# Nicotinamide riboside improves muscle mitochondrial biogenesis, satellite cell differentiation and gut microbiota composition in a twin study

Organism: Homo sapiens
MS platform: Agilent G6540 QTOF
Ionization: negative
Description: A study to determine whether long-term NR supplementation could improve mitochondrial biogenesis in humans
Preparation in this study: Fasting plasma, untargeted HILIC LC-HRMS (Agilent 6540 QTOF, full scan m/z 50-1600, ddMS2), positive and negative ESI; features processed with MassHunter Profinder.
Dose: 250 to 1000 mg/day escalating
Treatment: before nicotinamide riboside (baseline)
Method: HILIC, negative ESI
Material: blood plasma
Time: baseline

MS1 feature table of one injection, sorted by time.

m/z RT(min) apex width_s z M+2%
512.995 7.88 1.1e3 15 - -
388.993 7.88 1.1e3 8 - -
320.995 7.88 1.0e3 26 - -
418.995 7.90 1.2e3 16 - -
526.995 7.90 1.1e3 51 - -
414.994 7.91 1.3e3 21 - -
352.989 7.91 1.2e3 12 - -
569.002 7.91 1.2e3 13 - -
562.997 7.91 1.1e3 21 - -
598.997 7.91 1.1e3 32 - -
488.995 7.91 1.1e3 18 - -
420.991 7.91 1.1e3 5 - -
566.996 7.92 1.3e3 14 - -
516.993 7.92 1.0e3 34 - -
336.859 7.93 1.6e3 4 - -
356.992 7.93 1.5e3 24 - -
314.993 7.93 1.2e3 10 - -
346.814 7.93 1.1e3 2 - -
670.992 7.93 1.0e3 9 - -
534.988 7.94 1.1e3 6 - -
466.993 7.94 1.1e3 29 - -
386.992 7.95 1.2e3 20 - -
632.997 7.95 1.0e3 24 - -
446.994 7.95 1.0e3 22 - -
454.995 7.96 1.1e3 17 - -
259.001 7.96 1.1e3 13 - -
238.993 7.96 1.0e3 6 - -
432.996 7.97 1.4e3 17 - -
574.993 7.97 1.1e3 12 - -
302.989 7.97 1.0e3 21 - -
536.997 7.98 1.3e3 18 - -
484.992 7.98 1.2e3 16 - -
550.993 7.98 1.0e3 20 - -
524.992 7.98 1.0e3 21 - -
268.987 7.99 1.5e3 52 - -
498.995 7.99 1.2e3 45 - -
440.991 7.99 1.1e3 5 - -
470.988 7.99 1.0e3 5 - -
226.995 8.00 1.2e3 4 - -
388.998 8.00 1.1e3 11 - -
354.989 8.00 1.0e3 8 - -
294.986 8.01 1.5e3 24 - -
296.998 8.01 1.2e3 8 - -
456.995 8.01 1.1e3 14 - -
669.001 8.02 1.1e3 22 - -
508.995 8.02 1.1e3 28 - -
466.991 8.02 1.1e3 12 - -
622.995 8.02 1.0e3 46 - -
635.000 8.03 1.2e3 11 - -
502.993 8.03 1.1e3 50 - -
306.998 8.03 1.1e3 14 - -
482.999 8.03 1.1e3 5 - -
584.999 8.03 1.1e3 19 - -
402.990 8.03 1.1e3 11 - -
532.992 8.03 1.1e3 19 - -
422.995 8.04 1.2e3 27 - -
436.994 8.04 1.2e3 20 - -
468.995 8.04 1.1e3 16 - -
300.992 8.04 1.1e3 8 - -
230.990 8.04 1.0e3 6 - -
344.988 8.05 1.5e3 33 - -
470.994 8.05 1.2e3 31 - -
410.997 8.05 1.1e3 14 - -
264.990 8.06 1.4e3 6 - -
620.996 8.06 1.3e3 13 - -
338.996 8.06 1.3e3 10 - -
383.003 8.06 1.0e3 4 - -
228.991 8.10 1.3e3 42 - -
314.990 8.12 1.6e3 42 - -
132.868 8.12 1.0e3 34 - -
372.901 8.14 1.4e3 10 - -
635.004 8.14 1.1e3 4 - -
134.865 8.16 1.1e3 20 - -
420.997 8.17 1.1e3 6 - -
424.989 8.17 1.1e3 20 - -
418.991 8.18 1.2e3 20 - -
476.993 8.19 1.1e3 6 - -
416.996 8.20 1.2e3 24 - -
160.842 8.21 1.7e3 8 - -
482.994 8.21 1.0e3 27 - -
162.839 8.22 1.6e3 15 - -
454.997 8.22 1.3e3 36 - -
372.997 8.23 1.3e3 11 - -
250.995 8.23 1.0e3 20 - -
334.993 8.26 1.2e3 13 - -
341.000 8.26 1.2e3 13 - -
382.993 8.26 1.1e3 4 - -
356.990 8.27 1.3e3 9 - -
342.989 8.27 1.1e3 13 - -
240.992 8.27 1.1e3 23 - -
244.988 8.28 1.4e3 37 - -
356.997 8.29 1.5e3 16 - -
294.986 8.29 1.2e3 7 - -
396.989 8.30 1.1e3 8 - -
292.987 8.30 1.1e3 7 - -
478.992 8.31 1.1e3 21 - -
307.000 8.31 1.1e3 7 - -
280.987 8.31 1.0e3 8 - -
228.991 8.32 1.1e3 9 - -
550.989 8.33 1.1e3 13 - -
